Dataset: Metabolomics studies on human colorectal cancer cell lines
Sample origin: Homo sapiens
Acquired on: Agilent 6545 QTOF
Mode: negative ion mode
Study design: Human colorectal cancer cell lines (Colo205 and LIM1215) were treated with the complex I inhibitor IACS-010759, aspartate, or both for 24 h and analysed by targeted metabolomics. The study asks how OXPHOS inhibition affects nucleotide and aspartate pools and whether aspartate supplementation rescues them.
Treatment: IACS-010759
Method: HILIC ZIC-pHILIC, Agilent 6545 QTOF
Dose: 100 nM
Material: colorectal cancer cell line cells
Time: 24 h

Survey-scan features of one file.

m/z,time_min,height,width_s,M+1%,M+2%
313.952,22.68,4.5e3,106,-,-
320.062,22.69,2.9e3,12,-,-
189.032,22.71,2.8e3,10,-,-
96.989,22.72,5.0e3,3,-,-
100.986,22.72,2.5e3,7,-,-
92.996,22.72,2.2e3,9,-,-
418.098,22.76,3.2e3,12,-,-
188.955,22.76,2.7e3,62,-,-
293.911,22.78,2.5e3,24,-,-
281.107,22.79,3.0e3,48,-,-
188.035,22.80,4.2e3,141,-,-
188.052,22.80,2.2e3,135,-,-
310.876,22.81,3.0e3,32,-,-
280.983,22.82,4.7e3,73,-,-
352.098,22.85,6.8e3,10,-,-
234.923,22.86,8.0e3,77,-,-
233.942,22.87,5.2e3,156,-,-
263.097,22.88,3.1e3,46,-,-
267.160,22.88,2.5e3,61,-,-
122.968,22.90,5.7e3,171,-,-
310.922,22.90,4.6e3,15,26,-
366.926,22.90,3.3e3,124,-,-
196.921,22.94,2.3e3,59,-,-
293.891,22.95,4.4e3,106,-,-
234.940,22.97,4.1e3,9,-,-
165.018,22.97,2.5e3,133,-,-
352.097,23.00,6.5e3,4,-,-
313.930,23.02,8.5e3,147,-,-
156.947,23.03,9.8e3,93,-,-
122.983,23.03,3.2e3,117,-,-
293.911,23.04,2.6e3,53,-,-
350.869,23.07,2.4e3,66,-,-
120.053,23.08,5.6e3,22,-,-
78.977,23.08,2.9e3,36,-,-
189.032,23.10,3.3e3,47,-,-
435.106,23.10,2.6e3,47,-,-
603.989,23.10,2.2e3,8,-,-
418.099,23.11,3.2e3,7,-,-
228.931,23.11,3.1e3,120,-,-
326.031,23.13,4.2e3,65,-,-
138.940,23.13,3.2e3,68,-,-
173.974,23.14,1.1e4,160,-,-
196.921,23.14,2.7e3,12,-,-
197.975,23.14,2.2e3,122,-,-
289.950,23.17,2.2e3,53,-,-
292.911,23.19,8.6e3,69,-,-
174.971,23.19,8.0e3,6,-,-
391.907,23.19,3.2e3,103,-,-
274.900,23.19,2.4e3,15,-,-
233.924,23.20,9.9e3,155,-,-
257.929,23.21,2.2e3,5,-,-
312.899,23.24,2.3e3,93,-,-
234.923,23.25,7.2e3,68,-,-
234.941,23.25,3.9e3,9,-,-
310.902,23.26,9.6e3,139,-,-
237.143,23.26,4.4e3,128,-,-
238.978,23.26,4.0e3,138,-,-
311.901,23.26,2.3e3,45,-,-
137.936,23.28,3.7e3,129,-,-
188.939,23.29,5.0e3,137,-,-
370.869,23.29,3.2e3,95,-,-
257.924,23.29,2.3e3,7,-,-
417.096,23.30,9.1e3,7,-,-
163.988,23.32,2.5e3,24,-,-
274.881,23.33,3.3e3,36,-,-
133.014,23.33,2.9e3,101,-,-
120.053,23.34,4.7e3,12,-,-
156.947,23.35,9.2e3,22,-,-
214.914,23.38,3.6e3,145,-,-
294.900,23.39,3.9e3,133,-,-
326.030,23.39,2.9e3,5,-,-
310.876,23.40,2.5e3,9,-,-
417.096,23.41,8.8e3,13,-,-
78.971,23.41,4.1e3,9,-,-
234.925,23.43,7.7e3,11,-,-
418.098,23.46,2.5e3,13,-,-
259.921,23.46,2.3e3,25,-,-
156.960,23.47,5.5e3,7,-,-
199.954,23.48,2.8e3,20,-,-
310.922,23.49,4.6e3,5,-,-
197.958,23.52,4.2e3,383,-,-
78.978,23.52,2.7e3,6,-,-
281.003,23.55,2.4e3,51,-,-
603.987,23.57,2.5e3,16,-,-
326.033,23.58,3.3e3,19,-,-
234.940,23.59,3.3e3,28,-,-
418.098,23.62,2.5e3,12,-,-
188.955,23.62,2.2e3,52,-,-
336.898,23.64,4.3e3,145,-,-
242.980,23.67,2.3e3,110,-,-
417.095,23.69,9.0e3,5,-,-
178.907,23.69,2.3e3,8,-,-
257.926,23.72,2.5e3,22,-,-
115.921,23.73,5.8e3,189,-,-
210.990,23.73,2.6e3,43,-,-
202.943,23.74,3.1e3,45,-,-
258.939,23.75,4.5e3,16,-,-
350.882,23.77,4.5e3,8,-,-
352.098,23.78,4.0e3,12,-,-
435.106,23.84,2.7e3,12,-,-
204.935,23.84,2.4e3,30,-,-
302.928,23.84,2.3e3,137,-,-
96.980,23.85,9.4e3,162,-,-
242.961,23.85,4.2e3,260,-,-
118.929,23.86,4.6e3,18,-,-
115.934,23.86,2.6e3,78,-,-
353.079,23.86,2.2e3,20,-,-
270.907,23.87,2.6e3,9,-,-
428.838,23.88,2.9e3,49,-,-
350.881,23.90,6.2e3,3,31,-
118.941,23.90,3.4e3,16,-,-
178.911,23.90,3.2e3,9,-,-
370.872,23.92,3.2e3,7,-,-
156.959,23.93,4.3e3,9,-,-
313.952,23.94,2.9e3,41,-,-
78.977,23.95,2.7e3,30,-,-
234.940,23.96,3.3e3,27,-,-
352.859,23.97,3.6e3,50,-,-
352.098,23.97,2.7e3,7,-,-
257.924,23.97,2.6e3,13,-,-
156.947,24.02,6.1e3,42,-,-
417.096,24.05,9.1e3,20,-,-
350.881,24.06,6.1e3,18,-,-
310.922,24.06,3.0e3,5,-,-
118.942,24.08,2.6e3,4,-,-
351.860,24.09,3.5e3,34,-,-
292.911,24.10,6.1e3,13,27,-
603.988,24.10,2.2e3,6,-,-
274.884,24.11,9.6e3,70,-,-
274.901,24.12,4.9e3,5,-,-
99.938,24.15,1.1e4,59,-,-
177.896,24.18,7.1e3,64,-,-
177.912,24.18,4.1e3,55,-,-
1037.928,24.19,4.2e3,69,-,-
270.907,24.19,2.5e3,15,-,-
241.964,24.19,2.3e3,81,-,-
114.934,24.20,7.8e3,56,-,-
310.922,24.20,3.4e3,5,-,-
117.942,24.22,7.7e3,55,-,-
178.894,24.22,3.7e3,41,-,-
270.888,24.23,4.4e3,51,-,-
159.892,24.24,8.8e3,66,-,-
198.971,24.24,6.3e3,437,-,-
159.908,24.24,4.6e3,61,-,-
258.940,24.24,4.2e3,52,-,-
78.978,24.26,2.7e3,28,-,-
192.927,24.27,9.9e3,57,-,-
174.901,24.27,3.0e3,49,-,-
160.893,24.27,2.2e3,42,-,-
1115.904,24.29,5.0e3,111,43,-
100.933,24.29,3.9e3,69,-,-
118.930,24.30,4.7e3,44,-,-
189.031,24.30,2.6e3,26,-,-
292.911,24.34,4.9e3,14,-,-
351.861,24.34,3.7e3,32,-,-
178.910,24.34,3.6e3,27,-,-
336.898,24.34,3.5e3,79,-,-
114.947,24.35,4.9e3,47,-,-
435.105,24.35,2.8e3,12,-,-
417.095,24.37,8.5e3,5,-,-
273.903,24.38,8.5e3,64,-,-
156.959,24.38,3.5e3,9,-,-
302.927,24.38,2.2e3,32,-,-
350.880,24.39,5.2e3,23,-,-
352.862,24.45,2.3e3,5,-,-
603.985,24.46,2.4e3,7,-,-
239.158,24.47,3.0e3,179,-,-
198.970,24.49,5.8e3,10,-,-
238.997,24.49,2.2e3,28,-,-
178.894,24.52,2.6e3,10,-,-
352.097,24.56,2.3e3,15,-,-
418.098,24.58,2.8e3,4,-,-
112.951,24.61,3.1e3,13,-,-
178.904,24.61,2.3e3,8,-,-
292.898,24.63,5.5e3,11,-,-
120.053,24.63,4.5e3,6,-,-
326.031,24.63,4.0e3,83,-,-
112.937,24.66,5.2e3,18,-,-
139.001,24.68,2.6e3,15,-,-
270.888,24.68,2.5e3,27,-,-
96.990,24.71,3.9e3,11,-,-
198.958,24.72,9.5e3,16,-,-
198.954,24.74,8.7e3,7,-,-
225.005,24.74,2.2e3,41,-,-
242.979,24.75,2.4e3,11,-,-
198.969,24.76,6.3e3,7,-,-
100.934,24.77,2.9e3,64,-,-
352.096,24.82,2.3e3,16,-,-
344.062,24.86,2.3e3,18,-,-
116.982,24.88,3.1e3,50,-,-
196.921,24.89,5.9e3,5,-,-
418.099,24.89,3.2e3,8,-,-
376.857,24.89,2.2e3,16,-,-
78.977,24.90,2.3e3,3,-,-
257.925,24.91,2.3e3,48,-,-
178.909,24.92,2.5e3,6,-,-
326.051,24.93,2.4e3,22,-,-
253.036,24.94,3.2e3,9,-,-
466.892,24.96,3.4e3,17,36,-
197.958,24.96,2.9e3,28,-,-
342.025,24.96,2.7e3,44,-,-
335.040,24.98,2.4e3,7,-,-
336.895,24.99,2.8e3,9,-,-
373.082,25.00,2.9e3,102,-,-
196.908,25.01,8.8e3,4,-,-
174.971,25.01,2.4e3,16,-,-
242.979,25.01,2.3e3,30,-,-
177.899,25.02,2.5e3,4,-,-
329.092,25.05,2.9e3,97,-,-
426.077,25.05,2.5e3,29,-,-
196.922,25.06,4.5e3,5,-,-
258.938,25.06,3.1e3,11,-,-
139.001,25.07,2.4e3,68,-,-
314.885,25.08,2.6e3,68,-,-
197.962,25.12,2.9e3,10,-,-
177.899,25.12,2.3e3,3,-,-
198.968,25.14,6.6e3,11,-,-
145.098,25.15,9.9e3,17,-,-
198.954,25.15,9.7e3,11,-,-
145.113,25.15,5.0e3,16,-,-
196.906,25.17,8.0e3,20,-,-
389.913,25.17,2.6e3,16,-,-
409.923,25.21,2.8e3,24,-,-
310.934,25.24,2.8e3,11,-,-
198.960,25.25,8.3e3,7,-,-
96.979,25.25,6.6e3,24,-,-
177.897,25.27,2.7e3,15,-,-
120.988,25.28,4.2e3,144,-,-
436.109,25.28,3.7e3,12,-,-
189.031,25.28,3.3e3,83,-,-
197.965,25.29,2.2e3,12,-,-
198.954,25.33,9.1e3,22,-,-
250.947,25.37,5.7e3,166,-,-
336.895,25.37,2.6e3,8,-,-
418.098,25.38,2.8e3,10,-,-
197.957,25.38,2.6e3,7,-,-
249.994,25.39,6.5e3,41,-,-
410.899,25.39,3.0e3,35,-,-
330.943,25.39,2.2e3,8,-,-
120.972,25.41,5.7e3,162,-,-
196.908,25.42,6.8e3,36,-,-
273.903,25.42,2.9e3,22,-,-
197.961,25.44,3.3e3,9,-,-
174.954,25.46,2.3e3,10,-,-
258.940,25.52,3.6e3,34,29,-
436.109,25.52,3.6e3,6,-,-
177.898,25.53,2.5e3,33,-,-
510.900,25.54,3.0e3,9,-,-
314.888,25.55,2.4e3,18,-,-
198.968,25.57,7.0e3,22,-,-
197.958,25.60,2.4e3,4,-,-
436.109,25.61,3.9e3,6,-,-
314.885,25.61,2.7e3,18,-,-
466.891,25.64,3.9e3,29,-,-
432.897,25.65,2.8e3,67,-,-
330.944,25.67,2.2e3,7,-,-
111.009,25.69,2.4e3,110,-,-
250.966,25.71,3.1e3,133,-,-
409.922,25.71,2.9e3,6,-,-
335.037,25.72,2.4e3,40,-,-
197.957,25.74,3.0e3,5,-,-
329.924,25.78,4.7e3,137,-,-
197.962,25.78,3.0e3,15,-,-
388.912,25.80,9.8e3,63,23,-
342.024,25.82,2.8e3,32,-,-
198.954,25.85,9.0e3,10,-,-
198.968,25.85,6.9e3,10,-,-
426.081,25.85,2.2e3,7,-,-
198.960,25.89,9.0e3,13,-,-
273.903,25.91,2.3e3,8,-,-
347.103,25.92,2.6e3,79,-,-
342.028,25.92,2.3e3,5,-,-
196.908,25.94,4.5e3,16,-,-
163.987,25.94,2.2e3,47,-,-
390.911,25.96,2.6e3,10,-,-
191.036,25.98,5.5e3,159,-,-
652.083,25.98,2.4e3,121,-,-
330.923,26.00,4.3e3,88,-,-
174.956,26.03,3.3e3,14,-,-
418.098,26.04,2.7e3,15,-,-
344.062,26.06,3.3e3,73,-,-
335.044,26.06,2.4e3,9,-,-
196.910,26.12,3.8e3,12,-,-
242.962,26.12,3.8e3,10,-,-
426.083,26.12,2.3e3,5,-,-
238.129,26.13,2.7e3,4,-,-
198.960,26.14,9.7e3,11,-,-
232.941,26.14,4.3e3,6,-,-
198.954,26.15,9.2e3,11,-,-
310.934,26.15,3.7e3,7,-,-
249.992,26.18,4.6e3,8,-,-
329.945,26.19,2.2e3,45,-,-
335.038,26.21,3.7e3,14,-,-
451.077,26.21,2.5e3,49,-,-
173.120,26.22,3.2e3,26,-,-
173.104,26.23,7.2e3,22,-,-
326.031,26.23,3.4e3,30,-,-
512.873,26.23,2.6e3,99,-,-
197.958,26.25,3.3e3,15,-,-
198.959,26.27,9.8e3,11,-,-
334.543,26.27,2.4e3,22,-,-
492.863,26.31,2.9e3,125,40,31
418.099,26.32,2.9e3,5,-,-
511.875,26.33,3.7e3,83,-,-
174.956,26.33,2.9e3,28,-,-
96.960,26.35,8.5e3,109,-,-
239.157,26.35,4.7e3,19,-,-
488.876,26.35,3.4e3,137,-,-
257.924,26.35,2.2e3,7,-,-
436.109,26.38,5.0e3,25,-,-
249.994,26.38,3.8e3,39,-,-
667.828,26.39,2.3e3,99,-,-
252.998,26.40,8.2e3,144,-,-
390.890,26.41,5.3e3,81,-,-
335.036,26.41,3.2e3,7,22,-
432.897,26.41,2.2e3,68,-,-
467.867,26.42,4.6e3,106,-,-
241.964,26.42,2.5e3,86,-,-
253.018,26.43,1.0e4,141,-,-
326.035,26.44,3.6e3,24,-,-
565.853,26.44,2.3e3,66,-,-
589.852,26.47,4.6e3,110,-,-
335.042,26.47,3.1e3,12,-,-
121.044,26.47,2.5e3,103,-,-
666.829,26.49,5.0e3,116,-,-
197.959,26.49,3.3e3,12,-,-
196.909,26.50,2.8e3,20,-,-
426.100,26.51,2.8e3,7,-,-
303.543,26.51,2.5e3,8,-,-
257.925,26.52,2.3e3,20,-,-
235.006,26.52,2.2e3,5,-,-
510.875,26.54,8.3e3,128,-,-
466.892,26.54,6.7e3,50,35,-
352.871,26.54,2.9e3,114,-,-
589.879,26.54,2.2e3,3,-,-
588.853,26.56,1.1e4,118,-,-
590.850,26.56,3.9e3,110,-,-
258.940,26.57,4.1e3,70,-,-
251.049,26.58,2.3e3,32,-,-
240.156,26.58,2.3e3,5,-,-
336.919,26.58,2.2e3,12,-,-
640.860,26.59,3.0e3,12,-,-
232.941,26.60,5.6e3,6,20,-
174.957,26.61,3.3e3,30,-,-
326.052,26.62,2.3e3,8,-,-
238.146,26.62,2.3e3,49,-,-
164.051,26.63,5.8e3,174,-,-
587.855,26.63,3.2e3,116,-,-
412.091,26.63,3.2e3,24,-,-
197.958,26.63,3.1e3,9,-,-
509.877,26.67,2.6e3,124,-,-
209.027,26.67,2.2e3,24,-,-
417.095,26.72,1.1e4,24,-,-
335.036,26.72,3.0e3,5,-,-
121.029,26.74,4.3e3,95,-,-
570.841,26.75,3.8e3,115,-,-
198.954,26.76,1.0e4,14,-,-
198.969,26.76,7.0e3,14,-,-
330.922,26.76,4.0e3,30,-,-
418.098,26.76,3.2e3,7,-,-
330.945,26.76,2.2e3,12,-,-
326.030,26.77,3.6e3,9,28,-
342.024,26.79,3.3e3,114,-,-
544.870,26.79,2.7e3,16,-,-
336.920,26.80,2.2e3,14,-,-
251.030,26.81,4.3e3,100,-,-
326.051,26.84,2.3e3,9,-,-
197.973,26.84,2.2e3,13,-,-
198.955,26.85,1.0e4,11,-,-
344.062,26.85,4.0e3,20,23,-
411.112,26.86,5.4e3,5,-,-
156.945,26.86,2.7e3,30,-,-
467.891,26.86,2.3e3,24,-,-
208.025,26.87,7.9e3,172,-,-
240.142,26.88,2.5e3,36,-,-
589.882,26.88,2.2e3,5,-,-
418.076,26.89,5.7e3,279,-,-
648.818,26.89,2.8e3,93,-,-
165.019,26.91,5.0e3,122,-,-
326.035,26.92,3.9e3,16,-,-
250.965,26.92,2.8e3,7,-,-
272.902,26.96,3.6e3,44,-,-
196.908,26.96,2.4e3,9,-,-
389.913,26.98,3.1e3,7,-,-
334.544,27.00,3.5e3,55,-,-
330.924,27.01,2.9e3,41,-,-
347.124,27.02,2.2e3,22,-,-
390.911,27.03,2.9e3,12,-,-
274.912,27.04,3.3e3,3,-,-
250.966,27.06,2.4e3,50,-,-
224.020,27.06,2.3e3,128,-,-
240.160,27.06,2.2e3,51,-,-
198.969,27.09,6.4e3,9,-,-
487.878,27.09,5.3e3,128,-,-
197.958,27.09,3.0e3,28,-,-
251.048,27.09,2.3e3,7,-,-
235.007,27.09,2.3e3,143,-,-
303.543,27.09,2.3e3,10,-,-
268.009,27.10,3.3e3,210,-,-
238.146,27.10,2.4e3,13,-,-
